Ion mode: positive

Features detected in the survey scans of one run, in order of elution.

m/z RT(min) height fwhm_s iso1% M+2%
126.974 9.37 1.5e1 8 - -
391.296 9.37 1.4e1 16 - -
185.996 9.37 9.1e0 16 - -
106.521 9.37 4.1e0 8 - -
135.974 9.39 2.2e1 9 - -
124.964 9.39 1.2e1 9 - -
259.864 9.40 9.1e0 7 - -
108.966 9.42 1.8e1 19 - -
149.989 9.42 4.1e0 7 - -
178.996 9.44 1.8e1 18 - -
101.076 9.44 1.4e1 9 - -
128.953 9.44 1.1e1 11 - -
130.975 9.44 1.1e1 5 - -
265.908 9.44 6.1e0 8 - -
102.096 9.44 5.1e0 10 - -
100.962 9.45 1.5e1 17 - -
161.970 9.45 8.1e0 7 - -
154.974 9.47 2.9e1 23 - -
142.997 9.47 2.2e1 10 - -
185.927 9.47 2.1e1 13 - -
156.995 9.47 1.3e1 13 - -
149.032 9.47 6.1e0 16 - -
118.965 9.49 1.0e1 16 - -
111.522 9.51 2.4e1 4 - -
113.016 9.51 1.2e1 13 - -
189.936 9.51 8.4e0 9 - -
158.011 9.52 1.2e1 21 - -
159.974 9.52 9.1e0 10 - -
155.010 9.52 5.1e0 13 - -
174.961 9.52 5.1e0 6 - -
153.968 9.54 1.3e1 12 - -
158.008 9.54 1.2e1 10 - -
178.996 9.57 1.8e1 18 - -
126.971 9.57 1.2e1 12 - -
109.972 9.61 1.5e1 32 - -
144.966 9.61 6.1e0 14 - -
100.808 9.62 3.0e0 6 - -
142.997 9.64 2.3e1 22 - -
102.956 9.64 7.1e0 6 - -
112.961 9.66 1.9e1 19 - -
189.932 9.66 1.2e1 8 - -
130.970 9.66 9.1e0 16 - -
391.301 9.68 1.2e1 16 - -
304.869 9.68 9.5e0 7 - -
135.977 9.69 1.8e1 39 - -
108.968 9.69 1.4e1 35 - -
185.929 9.71 1.5e1 12 - -
101.103 9.71 8.1e0 9 - -
243.894 9.73 2.3e1 13 - -
250.868 9.73 1.8e1 12 - -
103.970 9.73 7.1e0 13 - -
161.978 9.76 7.1e0 14 - -
135.974 9.78 1.8e1 12 - -
116.977 9.78 1.5e1 8 - -
250.877 9.78 1.4e1 8 - -
297.098 9.78 1.0e1 9 - -
100.080 9.78 8.1e0 7 - -
188.003 9.79 1.5e1 10 - -
183.930 9.79 1.0e1 20 - -
154.973 9.81 2.6e1 17 - -
187.933 9.81 2.4e1 6 - -
191.189 9.81 2.4e1 11 - -
241.896 9.81 1.3e1 11 - -
223.995 9.81 1.2e1 7 - -
101.544 9.83 6.1e0 6 - -
140.954 9.85 3.1e1 8 - -
100.580 9.85 4.1e0 8 - -
110.980 9.86 1.1e1 11 - -
114.969 9.88 1.7e1 7 - -
135.124 9.88 1.4e1 7 - -
102.094 9.88 5.1e0 6 - -
321.118 9.88 4.1e0 6 - -
119.962 9.90 1.4e1 26 - -
313.915 9.90 8.1e0 13 - -
156.970 9.90 8.0e0 9 - -
159.971 9.90 6.7e0 8 - -
102.509 9.91 1.4e1 47 - -
319.115 9.91 1.0e1 13 - -
102.011 9.91 7.1e0 7 - -
149.029 9.91 6.1e0 10 - -
236.951 9.91 5.1e0 10 - -
129.129 9.93 1.9e1 11 - -
153.965 9.93 1.5e1 24 - -
144.969 9.93 1.2e1 11 - -
111.119 9.95 2.1e1 11 - -
188.983 9.95 5.8e0 15 - -
271.871 9.95 4.1e0 7 - -
243.890 9.96 2.3e1 10 - -
178.996 9.96 1.8e1 17 - -
227.037 9.96 1.6e1 6 - -
109.515 9.96 8.1e0 22 - -
128.956 9.98 1.8e1 10 - -
133.934 9.98 6.1e0 10 - -
153.961 10.00 1.6e1 9 - -
128.033 10.00 7.9e0 14 - -
155.976 10.02 9.0e0 13 - -
158.006 10.03 1.3e1 15 - -
183.925 10.03 1.0e1 4 - -
149.932 10.03 5.1e0 11 - -
111.970 10.03 4.1e0 14 - -
100.217 10.07 4.1e0 10 - -
125.969 10.08 2.2e1 14 - -
199.178 10.08 1.8e1 16 - -
184.934 10.08 1.6e1 33 - -
189.931 10.08 1.5e1 8 - -
153.965 10.08 1.5e1 24 - -
250.871 10.08 1.4e1 15 - -
101.102 10.08 8.2e0 11 - -
182.969 10.10 2.9e1 28 - -
374.160 10.10 4.1e0 8 - -
100.344 10.10 3.0e0 7 - -
107.089 10.12 1.4e1 9 - -
306.909 10.12 8.1e0 10 - -
114.971 10.13 1.9e1 12 - -
210.202 10.13 1.5e1 11 - -
245.892 10.13 1.3e1 9 - -
417.197 10.13 1.1e1 8 - -
122.108 10.13 5.1e0 6 - -
149.139 10.15 1.8e1 6 - -
391.288 10.15 1.1e1 7 - -
158.012 10.15 9.4e0 10 - -
121.963 10.15 4.1e0 12 - -
142.993 10.17 2.2e1 30 - -
162.997 10.17 1.6e1 9 - -
417.190 10.17 1.0e1 6 - -
350.266 10.17 8.3e0 7 - -
223.072 10.19 1.1e1 10 - -
109.109 10.19 9.1e0 11 - -
128.041 10.19 7.1e0 13 - -
110.978 10.19 5.1e0 5 - -
135.978 10.20 1.8e1 12 - -
121.106 10.20 1.8e1 18 - -
241.893 10.20 1.4e1 10 - -
102.512 10.20 1.3e1 8 - -
149.936 10.20 1.0e1 7 - -
460.258 10.22 1.0e1 6 - -
197.160 10.22 9.1e0 22 - -
211.439 10.22 7.1e0 11 - -
288.260 10.24 2.3e1 8 - -
178.995 10.24 2.0e1 12 - -
337.246 10.24 1.9e1 16 - -
109.105 10.24 1.4e1 10 - -
429.208 10.24 1.1e1 6 - -
223.992 10.24 5.6e0 8 - -
154.973 10.25 2.2e1 9 - -
184.930 10.25 1.8e1 14 - -
267.910 10.25 1.0e1 16 - -
136.125 10.25 8.6e0 5 - -
172.993 10.25 3.0e0 15 - -
154.970 10.27 2.0e1 10 - -
128.959 10.27 1.4e1 7 - -
100.453 10.27 6.1e0 10 - -
105.967 10.27 5.1e0 11 - -
313.914 10.29 1.5e1 8 - -
189.933 10.29 1.4e1 8 - -
257.868 10.29 4.1e0 8 - -
118.964 10.30 1.3e1 5 - -
165.989 10.30 5.1e0 6 - -
100.187 10.30 4.1e0 7 - -
124.963 10.32 1.1e1 11 - -
109.518 10.32 5.1e0 12 - -
185.932 10.36 1.4e1 6 - -
111.520 10.36 1.3e1 6 - -
128.954 10.36 1.2e1 7 - -
108.964 10.36 1.2e1 17 - -
110.982 10.36 7.1e0 9 - -
474.256 10.36 5.1e0 6 - -
125.971 10.37 1.8e1 7 - -
181.932 10.37 1.6e1 37 - -
184.935 10.37 1.5e1 13 - -
429.199 10.37 1.4e1 5 - -
155.973 10.37 6.1e0 13 - -
102.097 10.39 4.1e0 7 - -
135.974 10.41 2.0e1 8 - -
119.962 10.41 1.1e1 8 - -
135.117 10.41 8.1e0 4 - -
142.996 10.42 2.2e1 13 - -
114.968 10.42 1.7e1 19 - -
245.892 10.42 1.6e1 14 - -
130.971 10.42 1.2e1 12 - -
113.018 10.42 1.1e1 10 - -
126.972 10.42 8.1e0 15 - -
223.991 10.42 5.6e0 15 - -
140.959 10.44 2.8e1 11 - -
100.398 10.44 4.1e0 7 - -
182.967 10.46 2.7e1 25 - -
158.010 10.46 1.3e1 13 - -
100.872 10.46 4.1e0 8 - -
153.963 10.47 1.6e1 19 - -
108.518 10.47 1.3e1 8 - -
202.431 10.47 6.1e0 13 - -
188.986 10.47 4.1e0 6 - -
100.269 10.47 3.0e0 8 - -
183.929 10.49 1.3e1 32 - -
189.931 10.49 1.3e1 17 - -
102.965 10.49 1.1e1 4 - -
244.900 10.51 9.1e0 7 - -
281.058 10.51 8.7e0 7 - -
111.524 10.53 2.0e1 7 - -
128.953 10.53 8.1e0 9 - -
